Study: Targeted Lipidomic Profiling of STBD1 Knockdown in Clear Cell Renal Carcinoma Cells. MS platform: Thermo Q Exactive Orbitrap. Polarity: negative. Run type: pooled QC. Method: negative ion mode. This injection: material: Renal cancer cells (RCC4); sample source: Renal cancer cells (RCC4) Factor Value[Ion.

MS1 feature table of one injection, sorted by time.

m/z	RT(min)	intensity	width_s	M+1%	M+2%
864.509	10.91	4.9e4	10	84	-
858.535	10.91	4.8e4	10	-	-
662.573	10.91	3.8e4	10	-	-
281.249	10.91	3.3e4	11	-	-
1265.981	10.91	3.0e4	64	-	-
790.559	10.91	2.6e4	43	-	-
257.139	10.91	2.6e4	10	-	-
1465.969	10.91	2.3e4	44	-	-
257.819	10.91	1.9e4	21	-	-
966.508	10.91	1.6e4	13	-	-
870.502	10.93	1.8e5	13	38	32
782.571	10.93	1.4e5	10	58	-
942.501	10.93	1.2e5	11	58	-
626.529	10.93	1.2e5	8	-	-
1580.084	10.93	1.1e5	7	86	59
842.530	10.93	1.1e5	11	63	-
844.481	10.93	1.0e5	8	46	-
743.553	10.93	9.9e4	11	-	-
653.549	10.93	9.2e4	7	-	-
828.518	10.93	8.4e4	10	-	-
1010.489	10.93	6.8e4	13	45	-
1003.470	10.93	6.0e4	10	45	-
897.519	10.93	5.2e4	16	50	-
807.552	10.93	4.6e4	10	71	-
1648.073	10.93	4.4e4	8	92	-
243.196	10.93	3.6e4	42	-	-
229.181	10.93	3.2e4	33	-	-
213.149	10.93	3.1e4	78	-	-
1016.725	10.93	2.8e4	11	-	-
892.484	10.93	2.6e4	8	-	-
855.550	10.93	2.6e4	15	-	-
303.145	10.93	1.8e4	31	-	-
794.571	10.96	1.8e5	8	57	-
1016.504	10.96	1.4e5	16	47	16
1002.710	10.96	1.4e5	7	-	-
740.561	10.96	1.1e5	10	38	-
782.532	10.96	9.8e4	10	39	-
831.661	10.96	8.4e4	10	40	-
938.488	10.96	7.4e4	16	65	61
805.649	10.96	6.5e4	10	-	-
1084.493	10.96	6.1e4	18	58	-
896.510	10.96	4.5e4	19	-	-
1078.474	10.96	3.6e4	15	-	-
1071.457	10.96	2.8e4	15	-	-
863.562	10.96	2.7e4	15	-	-
830.629	10.96	2.6e4	24	-	-
889.538	10.96	2.3e4	15	-	-
900.529	10.96	2.0e4	10	-	-
489.278	10.96	1.8e4	15	-	-
869.648	10.99	1.9e5	7	50	-
920.641	10.99	1.5e5	18	43	-
1399.805	10.99	1.0e5	7	94	-
806.649	10.99	8.7e4	7	-	-
966.634	10.99	7.9e4	5	67	-
907.550	10.99	5.7e4	21	-	-
974.533	10.99	5.0e4	26	-	-
1006.476	10.99	4.2e4	18	68	48
285.207	10.99	4.1e4	259	-	-
850.519	10.99	3.3e4	15	-	-
910.615	10.99	2.6e4	15	-	-
964.495	10.99	2.6e4	15	-	-
823.766	10.99	1.9e4	26	-	-
345.192	10.99	1.5e4	25	-	-
761.579	11.02	6.4e4	8	-	-
1074.464	11.02	3.4e4	11	-	-
1152.479	11.02	2.8e4	21	-	-
898.579	11.02	1.9e4	25	-	-
1220.465	11.02	1.9e4	8	-	-
891.568	11.02	1.6e4	10	-	-
895.631	11.05	4.4e4	7	-	-
239.059	11.05	3.2e4	7	-	-
690.546	11.05	2.7e4	8	-	-
958.551	11.05	2.0e4	10	-	-
217.865	11.05	2.0e4	53	-	-
335.891	11.05	1.9e4	21	-	-
970.590	11.05	1.7e4	8	-	-
1033.493	11.05	1.7e4	7	-	-
1042.520	11.07	2.9e4	18	-	-
275.880	11.07	1.8e4	8	-	-
787.595	11.07	1.7e4	7	-	-
1026.538	11.07	1.7e4	10	-	-
843.662	11.10	1.2e5	10	60	25
1219.805	11.10	1.1e5	8	67	-
675.560	11.10	1.1e5	6	-	-
755.579	11.10	1.0e5	13	27	-
666.529	11.10	6.6e4	6	-	-
219.845	11.10	5.1e4	36	-	-
911.655	11.10	4.3e4	20	57	-
892.644	11.10	4.2e4	21	61	-
822.566	11.10	4.1e4	6	-	-
693.547	11.10	3.5e4	6	-	-
656.886	11.10	3.4e4	25	-	-
975.539	11.10	2.5e4	39	-	-
1287.793	11.10	2.5e4	6	-	-
1104.555	11.10	2.2e4	23	74	-
436.877	11.10	1.8e4	26	-	-
231.871	11.10	1.8e4	51	-	-
265.851	11.10	1.7e4	26	-	-
925.664	11.10	1.7e4	11	-	-
873.569	11.10	1.7e4	15	-	-
367.907	11.10	1.7e4	10	-	-
1172.543	11.10	1.5e4	10	-	-
716.560	11.13	1.5e5	12	39	-
588.898	11.13	6.3e4	28	-	-
857.676	11.13	6.2e4	18	51	-
840.781	11.13	3.6e4	20	-	-
784.547	11.13	3.5e4	8	-	-
742.575	11.13	3.4e4	20	-	-
856.607	11.13	3.3e4	23	61	-
932.564	11.13	2.1e4	10	-	-
376.904	11.13	1.7e4	23	-	-
267.848	11.13	1.6e4	11	-	-
796.587	11.15	1.8e5	18	55	-
820.610	11.15	5.3e4	8	47	-
864.575	11.15	4.2e4	16	-	-
732.556	11.15	2.7e4	8	-	-
766.708	11.15	2.1e4	23	-	-
688.589	11.18	1.9e5	8	63	-
609.558	11.18	1.9e5	7	40	-
919.629	11.18	1.6e5	13	-	-
678.561	11.18	1.3e5	11	47	-
802.574	11.18	1.2e5	8	49	-
931.677	11.18	1.1e5	8	59	19
680.543	11.18	1.1e5	7	-	-
646.479	11.18	9.6e4	7	-	-
648.476	11.18	8.8e4	7	-	-
599.529	11.18	8.7e4	7	42	-
846.564	11.18	7.0e4	8	49	-
705.580	11.18	5.4e4	8	-	-
723.536	11.18	5.4e4	7	-	-
626.549	11.18	5.1e4	7	-	-
868.645	11.18	3.0e4	29	-	-
982.538	11.18	2.4e4	16	-	-
850.813	11.18	2.0e4	16	-	-
396.891	11.18	1.8e4	26	-	-
359.208	11.18	1.6e4	33	-	-
872.639	11.21	1.2e5	13	46	15
1236.736	11.21	1.1e5	7	72	49
1132.773	11.21	1.1e5	7	88	-
1382.740	11.21	8.5e4	7	66	-
1536.913	11.21	7.3e4	7	70	-
1304.725	11.21	6.0e4	7	57	-
1195.770	11.21	5.7e4	7	-	-
638.574	11.21	3.7e4	7	-	-
914.551	11.21	3.4e4	16	56	-
1450.730	11.21	2.9e4	7	-	-
378.154	11.21	2.4e4	51	-	-
628.545	11.21	2.1e4	10	-	-
867.801	11.21	1.9e4	15	-	-
964.787	11.21	1.8e4	13	-	-
953.590	11.21	1.6e4	17	-	-
866.629	11.21	1.6e4	12	-	-
820.549	11.23	1.1e5	10	53	-
884.600	11.23	7.6e4	15	48	-
708.616	11.23	5.7e4	7	-	-
910.655	11.23	5.0e4	31	-	-
888.535	11.23	4.9e4	10	43	-
699.590	11.23	3.9e4	8	-	-
905.661	11.23	3.0e4	7	-	-
865.581	11.23	2.8e4	16	-	-
982.598	11.23	2.2e4	16	-	-
915.614	11.23	2.2e4	18	-	-
1020.572	11.23	2.1e4	8	-	-
572.852	11.23	2.1e4	20	-	-
444.891	11.23	1.7e4	21	-	-
1220.749	11.26	1.6e5	7	62	-
1142.734	11.26	1.2e5	7	60	46
870.629	11.26	1.2e5	8	-	-
896.643	11.26	8.1e4	7	-	-
894.660	11.26	7.7e4	25	49	-
682.600	11.26	7.5e4	8	50	-
916.618	11.26	6.5e4	7	-	-
672.571	11.26	5.4e4	7	61	48
1288.737	11.26	4.7e4	7	-	-
940.624	11.26	2.4e4	21	-	-
1024.509	11.26	2.0e4	17	-	-
493.242	11.26	2.0e4	36	-	-
794.618	11.29	1.6e5	20	40	-
1333.834	11.29	7.2e4	7	84	-
952.587	11.29	3.2e4	18	-	-
333.938	11.29	1.8e4	23	-	-
712.610	11.32	1.5e5	8	53	-
702.581	11.32	1.2e5	8	-	-
940.566	11.32	1.2e5	10	63	20
1008.553	11.32	7.3e4	8	55	29
945.644	11.32	6.2e4	13	70	-
862.551	11.32	4.4e4	8	69	-
729.600	11.32	3.0e4	7	-	-
930.538	11.32	2.5e4	7	-	-
934.545	11.32	2.3e4	8	-	-
1204.794	11.32	1.9e4	10	-	-
875.581	11.32	1.8e4	20	-	-
507.876	11.32	1.6e4	23	-	-
443.866	11.32	1.5e4	7	-	-
1002.532	11.32	1.5e4	8	-	-
226.966	11.32	1.5e4	20	-	-
624.558	11.35	1.2e5	7	-	-
928.587	11.35	1.1e5	13	49	16
614.529	11.35	9.0e4	7	-	-
820.587	11.35	6.5e4	7	-	-
1076.541	11.35	4.2e4	7	55	-
1004.725	11.35	4.0e4	7	-	-
1064.562	11.35	2.8e4	12	-	-
646.857	11.35	2.2e4	25	-	-
231.917	11.35	1.8e4	12	-	-
780.593	11.37	1.5e5	12	53	30
996.575	11.37	5.5e4	12	58	-
442.894	11.37	5.4e4	30	-	-
850.570	11.37	4.0e4	12	50	-
848.579	11.37	3.1e4	12	-	-
918.558	11.37	3.1e4	17	-	-
215.868	11.37	3.0e4	98	-	-
986.547	11.37	2.1e4	10	-	-
243.953	11.37	1.8e4	35	-	-
650.869	11.37	1.8e4	25	-	-
1080.547	11.37	1.8e4	15	-	-
300.902	11.37	1.7e4	8	-	-
862.655	11.40	1.4e5	8	56	39
908.645	11.40	1.1e5	7	63	-
256.955	11.40	7.5e4	95	-	-
857.645	11.40	5.5e4	7	-	-
612.558	11.40	5.1e4	7	-	-
944.573	11.40	2.7e4	28	-	-
920.560	11.40	2.1e4	13	-	-
430.927	11.40	1.6e4	18	-	-
990.558	11.40	1.5e4	7	-	-
209.082	11.40	1.5e4	17	-	-
401.926	11.40	1.5e4	23	-	-
1132.551	11.40	1.5e4	8	-	-
954.601	11.43	1.3e5	17	49	16
770.532	11.43	1.2e5	8	52	-
808.601	11.43	7.6e4	20	54	-
1022.590	11.43	6.5e4	18	52	-
838.519	11.43	6.3e4	8	-	-
876.586	11.43	5.7e4	18	67	40
654.567	11.43	3.1e4	7	-	-
1090.577	11.43	3.0e4	20	59	-
945.577	11.43	2.6e4	7	66	-
882.627	11.43	2.5e4	6	-	-
828.488	11.43	2.5e4	11	-	-
1158.564	11.43	1.9e4	15	-	-
760.505	11.43	1.9e4	8	-	-
213.015	11.43	1.6e4	35	-	-
814.642	11.46	1.9e5	6	50	-
846.670	11.46	1.8e5	6	50	-
784.587	11.46	1.5e5	16	48	16
836.640	11.46	8.0e4	6	-	-
829.605	11.46	5.7e4	7	-	-
686.594	11.46	4.8e4	6	-	-
826.560	11.46	4.7e4	12	59	-
852.574	11.46	4.2e4	15	42	-
379.269	11.46	2.7e4	25	-	-
948.585	11.46	1.9e4	10	-	-
894.547	11.46	1.9e4	17	-	-
309.208	11.46	1.8e4	21	-	-
512.167	11.46	1.6e4	15	-	-
1074.684	11.48	1.5e5	8	50	53
1033.716	11.48	1.5e5	5	-	-
854.673	11.48	1.4e5	15	51	18
822.564	11.48	8.6e4	21	-	-
676.589	11.48	7.7e4	8	64	-
1220.687	11.48	7.6e4	10	-	-
666.560	11.48	6.1e4	7	-	-
1142.668	11.48	4.5e4	6	75	-
728.614	11.48	4.3e4	8	-	-
910.527	11.48	4.2e4	13	48	-
881.526	11.48	3.8e4	10	-	-
457.317	11.48	2.6e4	26	-	-
922.661	11.48	2.2e4	12	-	-
487.322	11.48	2.2e4	128	-	-
257.139	11.48	1.5e4	29	-	-
786.519	11.51	1.9e5	10	43	32
778.577	11.51	1.5e5	10	48	-
844.644	11.51	1.3e5	23	61	-
854.507	11.51	1.3e5	12	56	35
813.539	11.51	9.5e4	10	39	-
922.494	11.51	9.0e4	10	49	42
926.505	11.51	7.7e4	12	61	-
874.596	11.51	7.5e4	8	49	-
822.602	11.51	7.4e4	13	41	-
1700.287	11.51	7.3e4	6	-	-
858.517	11.51	7.3e4	12	50	-
994.493	11.51	5.6e4	12	46	-
845.678	11.51	5.3e4	12	-	-
1458.126	11.51	4.9e4	6	117	-
1062.481	11.51	4.6e4	13	48	-
766.577	11.51	4.6e4	8	-	-
1131.706	11.51	4.5e4	6	-	-
727.557	11.51	4.1e4	10	-	-
1136.484	11.51	4.0e4	12	61	-
848.514	11.51	3.9e4	10	-	-
1480.108	11.51	3.5e4	6	114	-
207.139	11.51	2.9e4	65	-	-
942.580	11.51	2.6e4	10	-	-
249.174	11.51	2.2e4	10	-	-
842.541	11.51	2.1e4	10	-	-
912.632	11.51	2.1e4	23	-	-
978.514	11.51	2.0e4	13	-	-
1204.472	11.51	1.8e4	10	-	-
222.878	11.51	1.8e4	23	-	-
1017.497	11.51	1.6e4	6	-	-
944.704	11.54	1.5e5	8	77	-
1000.508	11.54	1.5e5	12	58	-
1068.495	11.54	7.3e4	12	48	-
1048.667	11.54	6.4e4	6	-	-
990.481	11.54	6.3e4	10	42	-
983.682	11.54	6.0e4	7	-	-
866.674	11.54	4.3e4	8	-	-
473.306	11.54	4.0e4	283	-	-
1058.468	11.54	3.1e4	12	-	-
281.249	11.54	2.3e4	11	-	-
823.766	11.54	2.3e4	21	-	-
248.774	11.54	2.1e4	8	-	-
1068.861	11.54	2.1e4	31	-	-
1130.468	11.54	2.0e4	6	-	-
309.171	11.54	2.0e4	20	-	-
489.278	11.54	1.8e4	11	-	-
473.283	11.56	1.9e5	20	30	-
1126.685	11.56	1.3e5	7	-	-
667.425	11.56	4.6e4	7	-	-
421.227	11.56	3.7e4	16	-	-
908.524	11.56	3.1e4	8	-	-
241.946	11.56	2.6e4	34	-	-
1055.462	11.56	2.1e4	8	-	-
402.885	11.56	1.8e4	21	-	-
471.333	11.56	1.7e4	52	-	-
367.907	11.56	1.7e4	36	-	-
1248.781	11.59	1.4e5	7	-	-
656.516	11.59	1.4e5	8	-	-
772.548	11.59	1.2e5	8	48	-
1170.765	11.59	1.0e5	5	-	-
647.485	11.59	7.2e4	8	42	-
361.164	11.59	6.2e4	56	-	-
840.535	11.59	5.7e4	7	-	-
690.605	11.59	4.4e4	5	-	-
220.147	11.59	2.5e4	23	-	-
299.961	11.59	1.8e4	15	-	-
776.547	11.59	1.7e4	31	-	-
289.886	11.59	1.7e4	16	-	-
237.108	11.59	1.6e4	13	-	-
847.648	11.62	1.5e5	10	49	32
797.653	11.62	8.4e4	13	59	-
1129.626	11.62	5.8e4	11	69	-
229.874	11.62	5.1e4	56	-	-
892.606	11.62	4.6e4	14	-	-
960.594	11.62	2.6e4	11	68	-
226.966	11.62	2.3e4	16	-	-
909.644	11.62	2.2e4	10	-	-
341.270	11.62	2.2e4	82	-	-
1265.601	11.62	2.0e4	15	-	-
285.909	11.62	2.0e4	47	-	-
875.669	11.62	1.9e4	7	-	-
377.273	11.62	1.9e4	54	-	-
1043.743	11.62	1.9e4	7	-	-
1061.638	11.65	1.2e5	11	61	23
756.590	11.65	1.2e5	24	42	-
983.621	11.65	6.3e4	10	-	-
916.638	11.65	5.2e4	11	90	-
1222.766	11.65	4.2e4	7	-	-
1051.609	11.65	4.0e4	11	-	-
1197.612	11.65	3.7e4	11	-	-
674.503	11.65	3.5e4	11	67	-
890.550	11.65	3.1e4	21	48	-
823.568	11.65	3.1e4	21	77	-
987.632	11.65	2.7e4	8	-	-
1055.621	11.65	2.5e4	7	-	-
992.486	11.65	2.4e4	20	-	-
1123.608	11.65	2.3e4	8	-	-
928.520	11.65	2.0e4	8	-	-
868.598	11.65	1.7e4	10	-	-
996.506	11.65	1.7e4	11	-	-
1187.585	11.65	1.6e4	7	-	-
1191.595	11.65	1.5e4	7	-	-
474.310	11.65	1.5e4	11	-	-
934.578	11.67	7.7e4	15	-	-
1002.520	11.67	5.3e4	13	48	-
673.500	11.67	4.5e4	8	-	-
912.594	11.67	4.0e4	11	45	-
889.620	11.67	3.0e4	8	-	-
815.552	11.67	2.5e4	13	-	-
693.440	11.67	2.0e4	6	-	-
485.348	11.67	1.7e4	59	-	-
866.550	11.70	1.8e5	11	46	15
899.648	11.70	1.7e5	11	49	17
934.537	11.70	8.7e4	11	56	21
967.636	11.70	7.5e4	11	-	-
682.532	11.70	7.4e4	11	-	-
856.523	11.70	5.1e4	8	56	-
924.507	11.70	3.3e4	10	-	-
771.636	11.70	3.0e4	13	-	-
1070.508	11.70	2.6e4	21	-	-
860.533	11.70	2.4e4	13	-	-
1103.609	11.70	2.2e4	11	-	-
790.535	11.70	2.0e4	6	-	-
1192.794	11.73	7.0e4	6	46	-
902.610	11.73	5.9e4	13	-	-
1035.622	11.73	4.2e4	10	50	-
970.596	11.73	3.4e4	23	-	-
957.606	11.73	2.0e4	21	-	-
325.862	11.73	1.8e4	15	-	-
